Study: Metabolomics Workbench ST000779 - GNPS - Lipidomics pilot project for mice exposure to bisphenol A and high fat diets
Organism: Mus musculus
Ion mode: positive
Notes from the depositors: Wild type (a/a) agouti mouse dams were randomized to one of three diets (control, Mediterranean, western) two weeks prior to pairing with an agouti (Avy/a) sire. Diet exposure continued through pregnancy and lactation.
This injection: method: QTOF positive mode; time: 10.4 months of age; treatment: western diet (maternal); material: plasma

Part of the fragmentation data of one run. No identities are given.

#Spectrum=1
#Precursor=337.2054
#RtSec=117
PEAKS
151.0969;6
152.0989;4
195.0361;12
298.2755;8
303.2271;6
319.1960;13
320.2876;5
321.2290;8
325.2115;100
337.2093;4

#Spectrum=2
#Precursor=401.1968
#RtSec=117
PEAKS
195.0356;54
310.9965;7
319.1944;31
325.2134;29
329.0077;15
337.2042;12
353.0461;5
371.0548;55
383.3180;12
401.1966;100

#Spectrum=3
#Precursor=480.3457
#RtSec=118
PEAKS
181.0245;4
184.0735;5
217.0185;78
240.0986;4
319.1959;4
339.2896;41
401.1982;10
411.0478;13
462.2999;15
480.3445;100

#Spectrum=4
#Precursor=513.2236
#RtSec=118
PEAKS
184.0730;8
217.0177;10
232.9830;12
250.9942;10
319.1949;11
339.2917;21
462.2982;7
480.3093;21
480.3456;51
513.2242;100

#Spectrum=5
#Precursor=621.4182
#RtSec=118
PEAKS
269.0052;4
319.1988;3
427.0156;4
445.0197;3
480.3431;7
513.2247;25
513.3647;12
603.0346;4
619.4406;100
621.4199;66

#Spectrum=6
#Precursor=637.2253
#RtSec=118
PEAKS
445.0228;6
480.3417;5
513.2226;18
513.3726;8
603.0392;4
619.4412;73
621.0410;9
621.3402;6
621.4181;100
637.2225;10

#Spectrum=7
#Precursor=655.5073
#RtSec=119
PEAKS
445.0196;9
513.2230;20
513.3649;7
619.4418;72
621.0357;10
621.3129;8
621.4234;100
637.2117;15
637.3995;29
655.5129;43

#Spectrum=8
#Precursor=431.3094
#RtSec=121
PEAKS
116.9682;2
152.9912;2
195.0351;70
237.0822;100
431.3126;46

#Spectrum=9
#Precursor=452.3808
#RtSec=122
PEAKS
89.0600;5
195.0361;83
237.0833;100
239.1506;4
258.2811;5
413.3401;7
431.1105;3
431.3172;60
435.3713;5

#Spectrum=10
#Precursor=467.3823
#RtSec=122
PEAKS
59.0643;33
195.0360;81
237.0845;80
239.1478;17
258.2812;9
431.3154;76
452.2315;19
452.3376;8
452.3742;100
467.3788;14

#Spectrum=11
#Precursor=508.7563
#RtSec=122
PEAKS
195.0366;69
237.0846;75
239.1485;22
431.3099;55
431.3290;38
449.0048;53
452.2255;13
452.3110;20
452.3710;100
467.3845;49

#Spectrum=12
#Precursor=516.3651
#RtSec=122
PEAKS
166.0634;3
184.0739;100
258.1115;2
327.2904;12
433.2770;4
457.2944;4
492.3434;25
510.3581;42
516.3645;18

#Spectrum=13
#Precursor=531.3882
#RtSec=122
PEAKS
184.0731;18
327.2881;6
413.2633;1
433.2735;1
457.2921;12
492.3445;13
510.3538;26
516.3650;31
529.7194;2
531.3886;100

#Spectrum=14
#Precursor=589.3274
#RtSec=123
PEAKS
59.0638;8
371.2274;22
395.0730;9
511.2801;7
548.3739;6
553.4298;6
570.3560;12
570.4583;100
575.4120;98
589.3293;41

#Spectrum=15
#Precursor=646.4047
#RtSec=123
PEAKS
184.0722;6
433.2021;4
463.2184;3
492.2776;9
548.3045;9
570.4618;12
575.4146;11
589.3322;10
608.3259;100
646.4142;15

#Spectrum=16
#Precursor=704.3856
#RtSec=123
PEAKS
184.0735;9
492.3456;4
510.3570;100
548.2994;2
570.4612;2
575.4071;3
589.3267;2
608.3250;19
646.4109;6
704.3879;20

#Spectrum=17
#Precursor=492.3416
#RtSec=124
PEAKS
239.1489;79
251.2033;14
266.2823;10
409.3323;10
421.3542;28
433.2688;5
438.3004;27
438.3798;53
475.2973;8
492.3436;100

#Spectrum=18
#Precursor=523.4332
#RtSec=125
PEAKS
104.1072;9
184.0734;100
185.0763;26
239.1496;23
421.3550;13
438.3021;11
438.3820;24
492.3467;92
505.3492;31
523.4346;37

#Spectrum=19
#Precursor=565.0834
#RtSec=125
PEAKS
195.0357;24
310.9965;5
327.2021;21
329.0085;12
353.0441;3
371.0553;100
509.1854;3
509.4074;5
526.4333;49
565.0842;8

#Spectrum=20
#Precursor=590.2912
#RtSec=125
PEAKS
59.0631;56
195.0366;18
310.9972;5
329.0084;15
371.0555;100
473.2627;5
526.4320;15
531.2744;7
532.3397;8
565.0854;8

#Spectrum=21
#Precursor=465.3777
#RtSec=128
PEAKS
195.0335;5
283.1758;19
301.0627;3
307.2760;3
325.2033;7
331.2711;4
348.1992;4
348.2484;6
348.2907;100
465.3825;14

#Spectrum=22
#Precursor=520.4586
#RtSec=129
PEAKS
184.0733;10
283.1827;2
284.1799;3
285.1813;3
443.3361;100
467.3839;4
484.4131;13
520.4606;10

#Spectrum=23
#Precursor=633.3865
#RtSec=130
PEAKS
532.2790;3
533.2821;3
534.2832;6
536.3694;5
553.2585;100
604.3568;16
616.1810;4
633.3860;52

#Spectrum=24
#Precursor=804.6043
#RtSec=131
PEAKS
177.1118;2
532.2778;1
534.2934;1
553.2557;11
591.3591;10
604.3582;1
633.1832;2
633.3853;15
787.5814;1
804.6065;100

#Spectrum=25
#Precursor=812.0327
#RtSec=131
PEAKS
441.9874;2
553.2575;4
591.3623;10
617.1830;7
618.0041;16
618.1837;15
633.3912;5
804.6074;100
812.0443;5

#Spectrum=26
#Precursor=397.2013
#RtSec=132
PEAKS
119.0867;19
133.0644;3
135.0800;5
195.0361;100
207.1013;2
253.0905;10
263.1283;9
296.2035;3
314.2069;4
397.2010;34

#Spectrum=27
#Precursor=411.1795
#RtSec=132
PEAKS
133.0645;4
195.0366;12
217.0183;100
263.1282;4
314.2083;2
397.2026;11
411.1814;3

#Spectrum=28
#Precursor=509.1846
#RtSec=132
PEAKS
217.0178;31
223.0518;9
321.0335;6
397.0635;5
411.0521;12
411.1822;5
435.3813;15
448.9929;6
453.1282;19
509.1873;100

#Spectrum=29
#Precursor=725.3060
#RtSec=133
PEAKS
116.9685;2
195.0360;100
397.2011;3
531.2748;9
589.3290;86
618.1849;9
618.3434;17
725.3041;50

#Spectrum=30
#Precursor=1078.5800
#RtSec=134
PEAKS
177.1100;2
195.0358;4
531.2767;16
546.3539;4
547.3323;14
548.3083;5
589.3288;12
618.3432;4
725.3109;12
760.5804;100

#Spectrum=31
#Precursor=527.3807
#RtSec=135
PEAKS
184.0725;12
185.0775;6
186.0782;8
195.0364;6
313.2056;2
377.3279;7
394.3554;2
399.3098;100
510.1832;3
527.3824;26

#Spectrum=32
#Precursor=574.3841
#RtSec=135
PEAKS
184.0738;33
185.0771;12
186.0783;13
195.0378;9
377.3319;6
394.3566;4
399.3102;100
510.1935;7
527.3810;61
574.3910;22

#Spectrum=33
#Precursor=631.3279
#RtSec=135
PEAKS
146.9803;9
184.0724;28
185.0783;8
399.3089;100
487.2823;21
527.3815;62
532.2793;20
546.3553;77
574.4001;91
631.3361;84

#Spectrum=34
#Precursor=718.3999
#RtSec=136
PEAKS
184.0736;27
503.3063;17
505.3134;2
524.3728;83
716.5547;100
718.4032;16

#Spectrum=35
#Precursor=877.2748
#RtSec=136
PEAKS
184.0735;16
427.0131;11
445.0229;17
524.3712;94
603.0292;32
621.0416;100
716.5536;39
718.4054;19
718.5591;26
877.2858;19

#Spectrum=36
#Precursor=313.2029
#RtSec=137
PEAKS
91.0551;6
149.0233;10
205.0851;2
217.0187;100
295.1985;12
313.2052;17

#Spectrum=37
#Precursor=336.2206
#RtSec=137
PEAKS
217.0196;21
225.2203;3
255.2321;9
295.1651;2
295.1950;67
299.2598;7
313.2047;100
317.1892;3
317.2716;3
331.2167;14

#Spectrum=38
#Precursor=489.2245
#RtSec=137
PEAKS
148.8887;8
217.0197;7
232.9844;23
250.9944;21
269.0042;9
294.9951;5
295.1949;26
313.2067;97
331.2162;17
489.2248;100

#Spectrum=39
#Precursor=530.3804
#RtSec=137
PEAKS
184.0736;100
232.9847;5
250.9943;4
341.3062;4
471.3061;4
489.2245;30
506.3613;6
524.3718;34
530.3805;18

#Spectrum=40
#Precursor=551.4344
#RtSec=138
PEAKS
146.9818;5
295.1954;3
341.3061;20
487.2813;45
534.2897;2
546.3548;100
551.4372;3

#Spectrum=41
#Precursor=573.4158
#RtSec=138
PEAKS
306.0115;6
313.2030;6
341.3074;17
487.2822;39
503.2506;12
546.3560;97
551.3907;7
551.4332;11
562.3294;71
573.4179;100

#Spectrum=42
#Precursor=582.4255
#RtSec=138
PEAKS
184.0730;41
313.2100;4
341.3069;5
487.2817;15
503.2531;6
524.3714;100
546.3525;41
562.3236;22
573.4180;70
582.4304;12

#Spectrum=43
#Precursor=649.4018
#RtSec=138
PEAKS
184.0732;38
319.1943;13
393.2304;6
487.2819;12
524.3725;100
546.3527;27
562.3304;15
573.4187;33
582.4232;7
649.4113;88

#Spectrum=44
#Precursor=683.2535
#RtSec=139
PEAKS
427.0134;26
445.0222;25
459.2816;21
524.3731;4
649.4031;8
649.4766;3
655.4993;3
672.4280;3
672.5279;100
683.2534;45

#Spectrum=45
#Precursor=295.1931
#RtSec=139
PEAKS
56.9685;2
71.9538;1
101.1077;3
116.9685;5
134.9795;1
195.0359;42
196.0392;6
215.0948;1
237.0839;41
295.1955;100

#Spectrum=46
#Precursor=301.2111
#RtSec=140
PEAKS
195.0352;12
237.0838;18
241.0020;1
243.1324;2
277.0094;1
284.2680;3
295.1587;3
295.1968;30
295.2878;2
301.2121;100

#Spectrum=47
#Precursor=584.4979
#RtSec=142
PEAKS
89.0609;7
133.0860;10
177.1120;14
184.0730;6
341.3070;18
371.2286;100
482.3259;6
525.3756;14
526.3789;83
567.4479;10

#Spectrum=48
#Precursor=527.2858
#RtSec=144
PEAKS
104.1078;14
105.1115;6
184.0741;100
185.0773;51
186.0784;48
187.0811;6
343.3145;7
507.3707;5
508.3717;39
509.3706;33

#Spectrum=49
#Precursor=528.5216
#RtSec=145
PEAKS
104.1074;5
184.0742;79
185.0774;48
186.0779;62
187.0813;19
344.3224;6
508.3718;14
509.3726;59
510.3744;12
526.3790;100

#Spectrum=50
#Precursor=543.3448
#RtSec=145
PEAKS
104.1084;27
341.3077;16
459.2209;9
506.2939;11
506.3636;47
509.3717;10
526.3777;14
527.3826;92
528.3842;67
543.3463;100

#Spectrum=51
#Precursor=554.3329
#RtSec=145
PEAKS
104.1082;4
184.0731;23
203.0077;4
506.3655;9
513.8121;4
541.6387;5
543.3456;100
550.3849;34
550.4099;8
554.3328;5

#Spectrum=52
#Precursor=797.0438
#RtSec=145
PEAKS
104.1075;5
184.0726;8
487.2828;20
506.3603;12
513.8090;5
524.3712;95
543.3454;81
546.3538;100
589.4301;55
797.0396;19

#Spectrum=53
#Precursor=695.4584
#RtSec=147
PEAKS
125.0010;3
166.0640;7
184.0744;100
258.1125;3
341.3077;18
447.2902;6
506.3627;25
524.3730;15

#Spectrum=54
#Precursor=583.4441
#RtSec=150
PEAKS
184.0733;9
219.1742;3
507.3642;6
524.3718;11
525.3765;100
540.4487;5

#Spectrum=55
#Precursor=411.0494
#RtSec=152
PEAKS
217.0177;100
321.2112;18
339.2221;22
411.0471;15

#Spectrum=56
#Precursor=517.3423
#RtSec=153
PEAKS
283.1753;15
341.3050;4
479.3971;6
482.3228;7
496.3413;7
496.4225;30
501.3765;100

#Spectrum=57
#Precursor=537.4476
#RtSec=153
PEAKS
59.0633;6
283.1743;11
479.3930;6
482.3289;9
496.3383;6
496.4220;30
501.3767;100
517.2463;8
517.3498;8
537.4498;33

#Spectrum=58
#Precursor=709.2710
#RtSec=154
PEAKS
341.3047;8
342.9170;3
427.0115;27
445.0223;35
487.2810;85
546.3546;100
709.2701;59

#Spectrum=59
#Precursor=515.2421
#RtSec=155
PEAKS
232.9843;5
250.9928;5
269.0036;7
433.0300;3
452.4003;5
457.3519;100
493.2120;2
493.4209;25
515.2418;42

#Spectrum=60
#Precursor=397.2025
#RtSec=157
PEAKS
119.0846;32
133.0651;7
135.0804;16
149.0239;14
150.0289;8
159.1165;5
199.1149;6
263.1307;27
314.9894;10
397.1985;100
